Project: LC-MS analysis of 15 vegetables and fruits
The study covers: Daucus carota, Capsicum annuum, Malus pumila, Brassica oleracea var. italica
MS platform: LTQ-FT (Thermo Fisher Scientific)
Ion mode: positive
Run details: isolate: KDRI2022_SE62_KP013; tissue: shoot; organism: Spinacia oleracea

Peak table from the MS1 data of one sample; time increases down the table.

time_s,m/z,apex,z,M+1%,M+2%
572,241.999,4.1e5,-,-,-
572,423.954,2.1e5,-,-,-
576,265.015,6.5e5,1,25,26
641,626.858,2.0e5,-,-,-
651,380.764,2.1e5,-,-,-
666,290.847,1.3e6,1,3,27
666,542.731,8.3e5,-,-,-
666,458.770,7.0e5,1,7,50
666,374.808,6.4e5,-,-,-
666,526.757,5.2e5,-,-,-
666,626.693,4.7e5,-,-,-
666,442.796,4.5e5,-,-,-
666,610.719,4.5e5,1,19,55
666,544.730,4.3e5,-,-,-
666,206.886,4.2e5,-,-,-
666,694.680,4.1e5,-,-,-
666,274.873,4.0e5,-,-,-
666,710.655,3.7e5,-,-,-
666,358.834,3.3e5,-,-,-
666,778.642,3.2e5,-,-,-
666,696.679,3.1e5,-,-,-
666,628.691,3.0e5,-,-,-
666,862.602,2.9e5,1,29,75
666,780.641,2.5e5,-,-,-
666,712.654,2.4e5,-,-,-
666,376.806,2.4e5,-,-,-
666,678.708,2.2e5,-,-,-
666,762.667,2.1e5,-,-,-
666,528.755,2.1e5,-,-,-
673,716.621,2.0e5,-,-,-
677,342.818,4.5e5,-,-,-
677,380.774,3.9e5,-,-,-
677,464.735,3.3e5,-,-,-
677,258.857,2.8e5,-,-,-
677,212.852,2.4e5,-,-,-
677,296.813,2.1e5,-,-,-
693,677.018,2.1e5,-,-,-
698,175.119,8.2e5,-,-,-
698,673.218,2.6e5,-,-,-
698,675.748,2.2e5,-,-,-
706,381.078,2.9e5,-,-,-
706,185.032,2.3e5,-,-,-
710,489.191,2.2e5,-,-,-
713,293.145,1.8e6,1,9,-
713,147.076,6.3e5,-,-,-
725,258.110,2.7e5,-,-,-
725,563.228,2.6e5,-,-,-
730,455.115,5.6e5,1,17,10
730,536.217,2.5e5,-,-,-
737,564.212,1.2e6,1,23,-
748,325.112,5.1e5,1,14,-
755,353.115,3.0e5,-,-,-
760,427.094,7.0e5,1,18,6
763,235.165,2.2e6,1,10,-
763,469.322,2.0e6,1,22,-
763,586.401,1.8e6,-,-,-
763,352.243,1.8e6,1,16,-
763,703.479,1.0e6,-,-,-
763,507.277,4.7e5,-,-,-
763,673.217,2.5e5,-,-,-
774,293.063,2.2e5,-,-,-
778,519.177,8.1e5,1,20,-
778,446.186,4.1e5,1,17,-
783,723.194,9.6e5,1,29,14
783,325.112,5.5e5,1,14,-
783,360.149,4.7e5,1,15,-
783,543.131,3.3e5,1,21,12
783,702.264,2.1e5,1,29,-
786,381.079,2.5e6,1,14,8
786,458.186,2.1e6,1,19,5
789,504.191,3.2e6,1,21,5
816,287.123,5.7e5,1,12,-
816,263.016,2.7e5,1,7,-
820,255.097,2.5e5,-,-,-
825,744.081,4.6e5,-,-,-
834,664.115,1.7e6,-,-,-
838,651.113,5.4e5,-,-,-
838,308.092,2.7e5,-,-,-
838,677.022,2.5e5,-,-,-
838,614.738,2.5e5,-,-,-
838,675.750,2.4e5,-,-,-
838,674.482,2.0e5,-,-,-
843,268.104,8.9e5,-,-,-
862,322.112,2.1e5,1,14,-
866,242.990,2.6e5,1,8,6
870,354.085,2.1e5,1,14,-
914,230.990,3.4e5,1,7,7
1214,480.206,2.4e5,-,-,-
1218,386.107,9.0e5,-,-,-
1223,374.107,6.0e5,-,-,-
1223,182.081,4.5e5,1,12,-
1278,613.157,1.4e6,1,26,13
1278,307.083,9.1e5,2,25,-
1453,634.257,2.1e5,-,-,-
1462,182.081,1.9e6,1,10,-
1462,363.154,5.6e5,1,21,-
1484,409.217,3.0e5,1,21,-
1496,268.103,2.7e6,1,11,1
1533,284.098,4.6e5,1,10,-
1563,199.191,3.1e5,1,12,-
